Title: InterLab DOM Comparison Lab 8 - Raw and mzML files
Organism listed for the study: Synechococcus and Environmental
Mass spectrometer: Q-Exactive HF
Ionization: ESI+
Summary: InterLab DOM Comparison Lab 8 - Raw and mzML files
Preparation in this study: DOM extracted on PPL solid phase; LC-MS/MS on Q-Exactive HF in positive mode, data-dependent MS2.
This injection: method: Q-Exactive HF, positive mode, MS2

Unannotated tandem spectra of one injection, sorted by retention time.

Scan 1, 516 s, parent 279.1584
strong (>30%): 247.133 279.157
medium (5-30%): 121.065 159.117 201.127 205.122 219.138 229.122 237.148
weak (<5%): 95.049

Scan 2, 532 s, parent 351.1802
strong (>30%): 351.178
medium (5-30%): 213.127 220.965 231.138 273.149 291.158 301.143 319.154 333.170 333.206

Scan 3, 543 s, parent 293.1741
strong (>30%): 261.148 293.173
medium (5-30%): 95.050 135.044 219.138 233.153 251.164 265.180
weak (<5%): 173.133 215.143

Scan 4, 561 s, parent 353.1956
strong (>30%): 219.138 233.081 261.149 265.107 303.195 321.169 353.194
medium (5-30%): 233.154 243.138 289.143

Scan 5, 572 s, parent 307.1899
strong (>30%): 247.169 275.164 307.189
medium (5-30%): 95.086 121.065 145.101 147.080 229.158 279.195 289.180

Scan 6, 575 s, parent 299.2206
strong (>30%): 299.219
medium (5-30%): 239.200 249.185 267.195
weak (<5%): 81.070 95.086 109.101 121.101 203.179 281.211

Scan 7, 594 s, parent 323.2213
strong (>30%): 291.195 323.220
medium (5-30%): 81.070 95.086 109.101 121.101 216.788 273.185 291.159 305.210

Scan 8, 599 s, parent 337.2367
strong (>30%): 95.086 113.096 227.179 287.200 301.216 305.211 337.235
medium (5-30%): 195.138 241.195 245.190

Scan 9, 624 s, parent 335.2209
strong (>30%): 335.220
medium (5-30%): 81.071 95.086 105.070 109.101 121.101 220.977 275.200 303.195 317.211

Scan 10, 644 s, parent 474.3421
strong (>30%): 81.071 95.086 109.102 121.101 123.117 220.989 227.128 251.201 269.175 393.264

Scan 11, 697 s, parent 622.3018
strong (>30%): 215.000 563.289 622.301
medium (5-30%): 214.986 301.682 301.702 307.981 476.246 548.265
weak (<5%): 121.101

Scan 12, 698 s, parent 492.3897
strong (>30%): 69.071 73.029 83.086 89.060 95.086 109.101 201.112 301.687 350.928 383.888

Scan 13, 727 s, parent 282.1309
strong (>30%): 282.131
medium (5-30%): 215.835
weak (<5%): 69.071 72.045 83.086 109.867 124.073 213.867 247.898

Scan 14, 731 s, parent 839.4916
strong (>30%): 583.252 839.490
medium (5-30%): 220.991 221.010 221.022 270.986 301.212 313.275 329.027 578.523

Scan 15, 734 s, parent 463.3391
strong (>30%): 463.339
medium (5-30%): 216.075 216.089
weak (<5%): 175.817 229.084 235.265 301.685 301.701 353.200 450.399

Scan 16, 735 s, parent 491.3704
strong (>30%): 491.370
weak (<5%): 62.974 71.974 83.086 87.880 116.856 124.120 126.069 279.336 301.688

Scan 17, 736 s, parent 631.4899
strong (>30%): 631.492
medium (5-30%): 301.687 319.225
weak (<5%): 56.901 124.044 268.104 295.138 374.221 585.534 586.490

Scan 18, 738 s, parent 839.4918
strong (>30%): 583.252 839.491
medium (5-30%): 220.769 220.782 270.986 301.210 329.028
weak (<5%): 423.345 757.945 802.375

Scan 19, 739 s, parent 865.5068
strong (>30%): 583.252 865.508
medium (5-30%): 220.972 220.992 221.006 221.017 270.986 327.228 329.028 609.268

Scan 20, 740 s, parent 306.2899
strong (>30%): 306.290
weak (<5%): 107.049 107.958 109.030 114.843 125.107 213.091 268.782 301.683 301.704

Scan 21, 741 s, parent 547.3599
strong (>30%): 547.359
medium (5-30%): 291.193 301.698
weak (<5%): 53.059 104.055 123.979 391.032 473.322 493.195 508.818

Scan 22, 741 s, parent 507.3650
strong (>30%): 214.879 507.366
medium (5-30%): 301.689
weak (<5%): 94.894 173.214 200.807 207.102 350.343 374.450 416.274

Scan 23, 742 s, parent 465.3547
strong (>30%): 215.117 465.355
medium (5-30%): 215.104 301.701
weak (<5%): 156.923 181.003 193.113 233.061 318.353

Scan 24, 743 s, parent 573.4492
strong (>30%): 573.450
medium (5-30%): 221.008 221.025 221.036 291.192 301.692
weak (<5%): 123.028 319.226 500.948 532.970

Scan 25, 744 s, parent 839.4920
strong (>30%): 583.252 839.490
medium (5-30%): 270.986 301.211 301.680 301.700 329.028 547.707 583.305 716.957

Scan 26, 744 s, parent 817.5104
strong (>30%): 591.495
medium (5-30%): 216.757 301.690 353.267 579.280 817.507
weak (<5%): 201.124 216.764 440.264 619.699

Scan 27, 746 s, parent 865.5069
strong (>30%): 583.251 609.268 865.507
medium (5-30%): 220.973 220.994 221.005 221.016 270.986 301.692 329.027

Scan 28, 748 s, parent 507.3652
strong (>30%): 507.365
weak (<5%): 115.131 301.701 305.209 358.378 466.682

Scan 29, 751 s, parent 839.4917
strong (>30%): 583.252 839.491
medium (5-30%): 270.985 288.997 301.211 301.682 301.703 329.027 547.658 716.904

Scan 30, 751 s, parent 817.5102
strong (>30%): 591.495
medium (5-30%): 301.682 301.703 353.266 579.281 717.127 817.509
weak (<5%): 457.068 622.121 762.314

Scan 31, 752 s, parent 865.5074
strong (>30%): 214.748 583.252 609.267 865.507
medium (5-30%): 169.021 248.173 270.986 288.997 301.695 329.027

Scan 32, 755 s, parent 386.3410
strong (>30%): 386.341
medium (5-30%): 106.065 301.690
weak (<5%): 92.860 98.104 196.938 304.263 315.083 319.010 334.124

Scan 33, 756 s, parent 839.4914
strong (>30%): 583.252 839.490
medium (5-30%): 270.986 301.211 301.698 329.028 583.304
weak (<5%): 288.996 313.271 425.108

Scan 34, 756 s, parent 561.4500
strong (>30%): 305.208 561.448
weak (<5%): 112.995 165.879 301.698 392.806 413.019 470.902 491.033 494.404

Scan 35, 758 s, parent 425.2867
strong (>30%): 215.957 425.287
weak (<5%): 193.821 364.886 365.194 374.072 384.151

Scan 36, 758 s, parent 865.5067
strong (>30%): 215.027 583.251 865.506
medium (5-30%): 270.985 301.687 301.708 329.027 609.269
weak (<5%): 197.021 342.242

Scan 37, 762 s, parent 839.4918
strong (>30%): 583.252 839.491
medium (5-30%): 270.986 301.211 301.685 301.705 329.027
weak (<5%): 187.969 313.273 616.163

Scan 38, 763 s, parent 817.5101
strong (>30%): 591.496
medium (5-30%): 301.692 353.267 547.469 579.281 717.203 817.505
weak (<5%): 247.019 745.263 753.171

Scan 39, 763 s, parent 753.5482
strong (>30%): 753.549
medium (5-30%): 301.688
weak (<5%): 72.093 153.879 193.071 243.014 358.869

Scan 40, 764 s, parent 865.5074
strong (>30%): 583.252 609.268 865.508
medium (5-30%): 220.006 220.019 270.986 301.212 301.690 327.227 329.028

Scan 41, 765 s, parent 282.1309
strong (>30%): 282.131
weak (<5%): 72.045 123.945 142.168 253.876 259.716

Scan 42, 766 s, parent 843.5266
strong (>30%): 617.511
medium (5-30%): 220.978 221.005 221.018 301.697 379.281
weak (<5%): 213.210 326.272 353.266 582.410

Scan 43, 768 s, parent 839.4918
strong (>30%): 583.252 839.491
medium (5-30%): 270.986 301.211 301.697 329.027
weak (<5%): 69.921 157.917 263.981 611.207

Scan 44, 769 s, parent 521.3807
strong (>30%): 521.381
medium (5-30%): 301.695
weak (<5%): 57.930 105.037

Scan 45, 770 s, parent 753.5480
strong (>30%): 753.549
medium (5-30%): 301.693 716.848
weak (<5%): 297.202 333.739 396.953 430.771 491.267 493.253 512.901

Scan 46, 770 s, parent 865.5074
strong (>30%): 583.252 609.267 865.506
medium (5-30%): 270.986 301.698 329.028 859.800
weak (<5%): 327.227 384.872 500.517

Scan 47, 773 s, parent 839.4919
strong (>30%): 583.252 839.490
medium (5-30%): 270.985 301.212 301.690 329.028
weak (<5%): 282.041 288.997 374.021 785.972

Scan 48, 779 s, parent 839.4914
strong (>30%): 583.252 839.491
medium (5-30%): 270.986 288.996 301.684 301.704 329.027 717.305 717.376
weak (<5%): 301.212

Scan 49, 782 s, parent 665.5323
strong (>30%): 665.532
medium (5-30%): 220.983 221.000 221.012
weak (<5%): 124.046 293.045 301.703 486.309 629.475 657.135

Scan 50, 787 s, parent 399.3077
strong (>30%): 399.308
medium (5-30%): 215.093 215.106
weak (<5%): 58.909 76.893 204.062 273.034 301.684 301.703 358.150

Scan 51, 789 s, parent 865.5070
strong (>30%): 583.253 609.270 865.506
medium (5-30%): 88.881 270.987 301.685 301.707 327.228 329.027
weak (<5%): 861.057

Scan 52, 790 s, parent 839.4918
strong (>30%): 583.252 839.490
medium (5-30%): 270.986 301.212 301.702 313.274 329.028
weak (<5%): 440.297 641.328 707.925

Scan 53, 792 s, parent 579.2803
strong (>30%): 353.266
medium (5-30%): 115.037 220.992 220.999 221.017 230.994 341.051 401.454 537.405 579.280

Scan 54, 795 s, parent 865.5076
strong (>30%): 583.252 609.268 865.507
medium (5-30%): 270.986 301.695 329.027 669.421 706.685 718.853
weak (<5%): 462.500

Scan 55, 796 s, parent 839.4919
strong (>30%): 583.252 839.491
medium (5-30%): 220.006 270.986 301.211 329.027
weak (<5%): 219.993 301.686 340.292 373.799

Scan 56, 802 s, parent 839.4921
strong (>30%): 583.252 839.492
medium (5-30%): 270.985 301.212 301.687 313.273 314.277 329.027 578.521 716.969

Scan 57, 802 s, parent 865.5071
strong (>30%): 583.252 865.508
medium (5-30%): 270.986 301.697 329.028 609.268
weak (<5%): 173.942 272.280 757.178

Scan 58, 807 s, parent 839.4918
strong (>30%): 215.241 583.252 839.490
medium (5-30%): 215.254 270.986 301.211 301.703 313.273 314.277 329.028

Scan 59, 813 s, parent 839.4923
strong (>30%): 215.079 215.092 583.252 839.491
medium (5-30%): 270.986 301.211 301.701 313.274 329.028 339.289

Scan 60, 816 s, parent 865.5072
strong (>30%): 221.002 583.252 609.267 865.508
medium (5-30%): 270.986 301.689 329.028 344.137 430.193 561.064

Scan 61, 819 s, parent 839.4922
strong (>30%): 218.986 583.252 839.491
medium (5-30%): 270.986 301.211 313.273 314.277 329.028 339.289 578.522

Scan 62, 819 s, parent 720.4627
strong (>30%): 221.001 720.462
medium (5-30%): 104.993 120.987 160.982 220.964 220.988 301.702 644.365 702.453

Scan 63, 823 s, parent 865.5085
strong (>30%): 220.955 583.252 609.268 865.509
medium (5-30%): 220.975 220.985 220.995 270.986 301.694 329.027

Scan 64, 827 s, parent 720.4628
strong (>30%): 313.273 720.463
medium (5-30%): 104.993 160.982 220.961 220.976 220.988 285.242 523.472 702.451

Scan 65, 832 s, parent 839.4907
strong (>30%): 217.026 583.252 839.491
medium (5-30%): 217.039 270.986 313.274 314.277 329.027 339.290 578.523

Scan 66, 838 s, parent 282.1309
strong (>30%): 282.131
weak (<5%): 72.892 73.029 87.045 140.893 141.012 142.984

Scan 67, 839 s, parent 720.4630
strong (>30%): 720.463
medium (5-30%): 160.982 220.963 220.982 220.993 285.243 301.699 313.272 523.471 702.451

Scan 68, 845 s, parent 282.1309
strong (>30%): 282.131
weak (<5%): 58.973 63.951 98.891 109.878 123.968 224.816

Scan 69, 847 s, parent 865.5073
strong (>30%): 220.987 583.251 865.508
medium (5-30%): 220.970 220.975 220.998 270.984 301.695 329.029 609.267

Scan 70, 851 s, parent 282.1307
strong (>30%): 282.131
weak (<5%): 50.032 67.048 73.985 189.206

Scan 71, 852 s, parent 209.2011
strong (>30%): 84.960 209.201
medium (5-30%): 85.964 102.971 120.981 125.986 143.997 145.000 167.013 168.016

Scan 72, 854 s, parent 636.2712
strong (>30%): 595.245
medium (5-30%): 264.969 282.979 300.990 305.995 313.205 636.273
weak (<5%): 220.939 331.215 535.225

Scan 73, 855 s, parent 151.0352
strong (>30%): 87.005 110.020 128.019 151.035
medium (5-30%): 77.999 100.025 105.004 113.964 131.974 146.030

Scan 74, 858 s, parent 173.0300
strong (>30%): 122.019 150.014 173.030
medium (5-30%): 99.004 132.004 145.035 149.940
weak (<5%): 131.930 148.977 149.978

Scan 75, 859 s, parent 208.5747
strong (>30%): 57.071 165.046 174.051 188.062
medium (5-30%): 137.014 146.020 156.040 160.030 197.067
weak (<5%): 195.974

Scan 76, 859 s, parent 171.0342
strong (>30%): 97.008 120.024 130.008 148.018
medium (5-30%): 88.953 89.071 143.040 171.034
weak (<5%): 78.998 106.963

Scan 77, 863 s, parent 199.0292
strong (>30%): 106.992 125.003 158.003 176.013
medium (5-30%): 97.008 130.008 134.973 148.018 199.029
weak (<5%): 116.962

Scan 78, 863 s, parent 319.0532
strong (>30%): 231.995 250.005 255.011
medium (5-30%): 213.985 273.021 278.027
weak (<5%): 221.271 237.001 296.038 319.053

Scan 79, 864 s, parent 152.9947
strong (>30%): 89.002 111.969 112.018
medium (5-30%): 70.942 70.958 88.953 98.008 111.985 129.979 152.995

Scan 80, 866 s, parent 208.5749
strong (>30%): 57.071 165.046 174.051
medium (5-30%): 137.014 146.020 156.040 188.062 197.067
weak (<5%): 160.030 195.974

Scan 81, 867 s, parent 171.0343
strong (>30%): 97.008 130.008 148.018
medium (5-30%): 88.953 89.071 120.024 171.034
weak (<5%): 78.998 143.040 146.961

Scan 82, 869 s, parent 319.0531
strong (>30%): 231.995 250.006 255.011
medium (5-30%): 213.984 273.021 278.027
weak (<5%): 221.130 221.143 237.001 296.037

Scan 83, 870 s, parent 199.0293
strong (>30%): 106.992 125.003 158.003 176.013
medium (5-30%): 97.008 130.008 134.973 141.000 148.018 199.029

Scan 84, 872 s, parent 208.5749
strong (>30%): 57.071 165.046 174.051
medium (5-30%): 137.014 146.020 156.040 188.062
weak (<5%): 147.035 195.974 197.067

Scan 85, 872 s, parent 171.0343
strong (>30%): 97.008 130.008 148.018
medium (5-30%): 88.953 89.071 120.024 128.951 146.961 147.962 171.035

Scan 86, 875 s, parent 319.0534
strong (>30%): 231.995 250.005 255.011
medium (5-30%): 213.985 216.763 259.096 259.132 273.021 273.149 278.027

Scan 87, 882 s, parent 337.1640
strong (>30%): 217.086 231.101 245.117 259.097 259.132 273.148 277.107 277.143 319.153 337.161

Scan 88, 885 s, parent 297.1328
strong (>30%): 163.075 177.091 191.106 205.086 219.102 237.112 265.107 279.122 279.159 297.130

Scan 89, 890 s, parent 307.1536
strong (>30%): 220.934 247.133 289.142 307.152
medium (5-30%): 119.086 201.127 229.122 247.096 261.148 289.180

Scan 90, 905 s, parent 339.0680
strong (>30%): 84.960 316.052
medium (5-30%): 102.971 120.981 233.118 261.112 288.057 298.042 306.068 334.063

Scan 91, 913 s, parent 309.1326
strong (>30%): 189.091 203.107 245.117 249.112 263.127 277.106 291.122 291.159 301.701 309.130

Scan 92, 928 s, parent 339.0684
strong (>30%): 84.960 316.052
medium (5-30%): 102.971 220.932 220.960 220.970 288.057 298.041 306.068 334.063

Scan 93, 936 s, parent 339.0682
strong (>30%): 84.960 316.052
medium (5-30%): 102.971 220.926 220.943 220.957 220.967 288.058 298.043 334.062

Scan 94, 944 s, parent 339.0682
strong (>30%): 84.960 316.053
medium (5-30%): 102.970 220.927 220.958 220.968 288.057 298.042 306.068 334.063

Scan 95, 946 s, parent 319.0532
strong (>30%): 231.995 250.005 255.011
medium (5-30%): 213.985 259.132 273.022 273.149 296.070 301.143 301.695

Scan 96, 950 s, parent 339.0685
strong (>30%): 84.960 316.052
medium (5-30%): 102.971 120.981 288.058 298.042 301.698 306.068 334.063 339.068

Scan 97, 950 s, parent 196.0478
strong (>30%): 57.071 113.964 131.974 172.977
medium (5-30%): 119.951 125.964 136.076 149.961 164.071 173.032

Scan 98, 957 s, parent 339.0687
strong (>30%): 84.960 217.822 316.052
medium (5-30%): 102.971 217.836 288.058 298.042 301.695 306.069 334.063

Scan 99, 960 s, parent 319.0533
strong (>30%): 231.995 250.006 255.011
medium (5-30%): 89.028 238.254 245.116 267.930 273.021 301.143 301.701

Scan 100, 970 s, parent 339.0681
strong (>30%): 84.960 316.052
medium (5-30%): 102.971 220.154 220.168 288.057 298.042 306.068 334.063 339.068
